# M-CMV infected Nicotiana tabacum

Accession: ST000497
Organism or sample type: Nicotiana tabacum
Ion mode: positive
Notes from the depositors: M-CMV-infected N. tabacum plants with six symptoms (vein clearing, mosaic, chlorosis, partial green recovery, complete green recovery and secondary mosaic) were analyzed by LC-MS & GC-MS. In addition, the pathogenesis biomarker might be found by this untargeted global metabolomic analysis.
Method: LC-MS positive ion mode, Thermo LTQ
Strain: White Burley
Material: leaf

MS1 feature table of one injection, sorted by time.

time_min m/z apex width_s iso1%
1.37 359.3 1.0e4 2 -
1.37 375.1 3.1e4 2 -
1.37 374.1 1.9e4 2 -
1.37 143.1 1.8e4 13 -
1.37 430.3 1.2e4 3 -
1.37 327.0 1.1e4 2 -
1.38 142.1 5.1e4 2 -
1.38 426.1 2.6e4 2 -
1.38 376.0 1.5e4 2 -
1.38 310.2 1.2e4 5 -
1.38 425.3 1.1e4 3 -
1.38 113.0 4.0e4 2 -
1.38 487.7 4.0e4 2 -
1.38 542.1 3.6e4 2 30
1.38 177.2 2.5e4 2 -
1.38 429.3 2.4e4 2 -
1.38 453.8 2.0e4 2 22
1.38 786.8 1.6e4 2 -
1.38 263.2 1.5e4 2 -
1.38 550.9 1.5e4 2 -
1.38 82.4 1.3e4 3 -
1.38 578.2 1.3e4 1 37
1.38 511.2 1.1e4 3 -
1.39 733.9 2.7e4 2 -
1.39 206.2 2.5e4 3 -
1.40 441.0 4.9e4 2 31
1.40 236.1 2.8e4 2 -
1.40 260.2 2.2e4 3 -
1.40 361.1 1.3e4 2 -
1.40 262.1 1.2e4 3 -
1.40 512.3 1.0e4 3 23
1.41 193.1 2.6e4 3 -
1.41 330.2 3.8e4 2 -
1.41 261.2 2.5e4 3 -
1.41 175.1 1.0e4 10 -
1.42 141.1 2.6e4 2 -
1.42 322.2 2.0e4 2 -
1.42 395.2 1.3e4 3 -
1.42 337.3 1.3e4 2 -
1.43 354.0 2.3e4 3 26
1.43 281.2 2.2e4 3 -
1.43 343.2 2.1e4 2 -
1.43 395.9 1.9e4 3 -
1.43 174.2 1.6e4 6 -
1.43 314.2 1.6e4 2 -
1.43 325.0 1.3e4 5 -
1.43 267.9 1.2e4 3 -
1.43 497.4 1.2e4 3 -
1.43 230.2 1.1e4 3 -
1.44 192.1 4.2e4 3 -
1.44 486.4 3.8e4 2 25
1.44 217.1 2.2e4 6 -
1.44 197.1 1.6e4 12 -
1.44 226.1 3.3e4 2 -
1.45 236.1 4.0e4 2 -
1.45 248.1 2.1e4 2 -
1.45 253.1 1.8e4 2 -
1.45 344.2 1.4e4 2 -
1.45 291.3 1.4e4 2 -
1.45 158.2 1.2e4 24 -
1.45 478.3 1.2e4 1 31
1.45 238.3 1.0e4 5 -
1.46 319.1 4.3e4 2 22
1.46 228.2 3.1e4 2 -
1.46 286.2 1.6e4 2 -
1.46 367.3 1.2e4 2 -
1.46 263.0 5.4e4 2 -
1.46 410.0 2.6e4 2 45
1.46 322.2 2.0e4 2 -
1.46 214.3 1.6e4 3 -
1.47 407.0 1.7e4 4 -
1.47 435.2 1.3e4 2 34
1.48 166.0 4.7e4 2 -
1.48 407.3 2.4e4 3 -
1.48 303.4 1.6e4 4 -
1.48 376.3 1.2e4 2 -
1.48 489.4 1.1e4 3 35
1.49 486.4 3.2e4 2 26
1.49 475.5 1.1e4 2 -
1.49 239.2 1.0e4 3 -
1.49 304.1 4.8e4 12 -
1.49 200.1 2.7e4 3 -
1.49 106.0 2.0e4 12 -
1.49 85.0 1.5e4 20 -
1.50 284.1 2.7e4 2 -
1.50 289.2 1.3e4 2 -
1.50 295.2 1.0e4 7 -
1.51 267.1 3.5e4 3 -
1.51 297.0 2.2e4 3 -
1.51 648.1 1.8e4 3 -
1.51 368.3 1.5e4 3 -
1.51 525.0 1.4e4 2 -
1.51 401.3 1.4e4 2 -
1.51 459.1 1.0e4 2 41
1.51 492.1 1.0e4 4 47
1.51 157.1 4.6e4 3 -
1.51 89.1 4.3e4 2 -
1.51 252.1 1.8e4 3 -
1.51 587.4 1.7e4 2 25
1.51 219.1 1.6e4 2 -
1.52 327.0 3.0e4 2 -
1.52 207.3 2.7e4 3 -
1.52 412.2 2.5e4 4 -
1.52 586.5 1.6e4 3 -
1.52 501.2 1.3e4 3 -
1.52 454.3 1.1e4 2 -
1.52 292.2 1.0e4 2 -
1.53 475.5 1.5e4 2 -
1.53 264.2 1.3e4 3 -
1.53 315.3 1.2e4 4 -
1.53 337.2 4.5e4 2 27
1.53 346.3 3.3e4 2 35
1.53 410.0 2.6e4 2 -
1.53 300.2 2.5e4 4 -
1.53 86.0 1.3e4 2 -
1.53 370.4 1.2e4 6 -
1.53 695.2 1.1e4 2 -
1.53 387.3 1.0e4 3 -
1.54 265.2 1.6e4 5 -
1.54 440.7 1.2e4 3 -
1.55 229.2 1.5e4 2 -
1.55 209.2 1.5e4 5 -
1.55 462.2 1.2e4 3 -
1.56 224.1 2.0e4 7 -
1.56 236.1 2.0e4 4 -
1.56 404.1 1.7e4 2 36
1.56 451.1 1.3e4 3 32
1.56 446.1 1.3e4 3 -
1.56 680.4 1.0e4 3 -
1.56 263.3 3.4e4 2 -
1.56 375.2 2.8e4 2 23
1.56 314.2 1.5e4 2 -
1.56 681.3 1.0e4 2 -
1.57 246.2 1.3e4 3 -
1.57 277.4 1.3e4 1 -
1.58 261.2 1.7e4 2 -
1.58 319.2 1.4e4 2 -
1.58 256.2 1.3e4 3 -
1.59 189.1 2.4e4 2 -
1.59 122.1 1.3e4 7 -
1.60 257.2 1.5e4 3 -
1.60 294.2 1.4e4 5 -
1.61 146.1 2.2e4 4 -
1.62 303.5 1.8e4 6 -
1.62 268.1 1.1e4 3 -
1.62 240.2 2.9e4 2 -
1.62 366.1 1.7e4 2 -
1.62 328.1 1.7e4 3 -
1.62 242.1 1.4e4 3 -
1.62 333.3 1.2e4 3 -
1.63 238.3 4.3e4 3 -
1.63 375.4 1.0e4 2 -
1.63 226.2 1.2e4 5 -
1.64 486.4 2.2e4 4 38
1.64 262.2 1.0e4 3 -
1.65 230.1 2.6e4 2 -
1.65 374.2 1.7e4 4 -
1.65 271.2 1.4e4 2 -
1.66 191.1 1.5e4 2 -
1.66 221.2 1.3e4 2 -
1.66 261.3 2.2e4 2 -
1.66 371.2 2.2e4 2 -
1.66 247.2 1.4e4 2 -
1.67 156.1 1.8e4 2 -
1.67 320.2 1.8e4 3 -
1.67 457.7 1.4e4 4 -
1.67 365.4 1.3e4 4 -
1.67 253.1 1.2e4 2 -
1.67 478.2 1.1e4 3 50
1.67 484.3 9.9e3 2 -
1.68 322.3 4.6e4 2 30
1.68 340.2 2.7e4 2 14
1.68 320.1 2.6e4 3 27
1.68 270.1 2.5e4 2 -
1.68 275.1 1.6e4 2 -
1.68 263.0 1.0e4 3 -
1.68 390.1 1.0e4 4 -
1.69 95.6 5.3e4 7 -
1.69 100.0 2.8e4 2 -
1.69 251.3 2.4e4 3 -
1.69 250.2 2.3e4 8 -
1.69 120.0 1.0e4 7 -
1.69 307.1 4.4e4 1 27
1.69 249.3 4.1e4 2 -
1.69 328.2 2.3e4 2 29
1.69 252.2 1.4e4 3 -
1.70 220.0 4.8e4 2 -
1.70 234.1 3.0e4 4 -
1.70 148.1 2.6e4 12 -
1.70 326.2 2.5e4 2 31
1.70 284.2 1.8e4 3 -
1.70 290.2 1.7e4 3 -
1.70 502.5 1.2e4 4 38
1.70 395.3 1.0e4 10 -
1.71 238.1 3.8e4 2 -
1.71 403.4 1.4e4 3 -
1.71 285.1 1.1e4 2 -
1.73 358.2 3.1e4 2 20
1.74 538.2 5.5e4 3 25
1.74 206.1 2.4e4 4 -
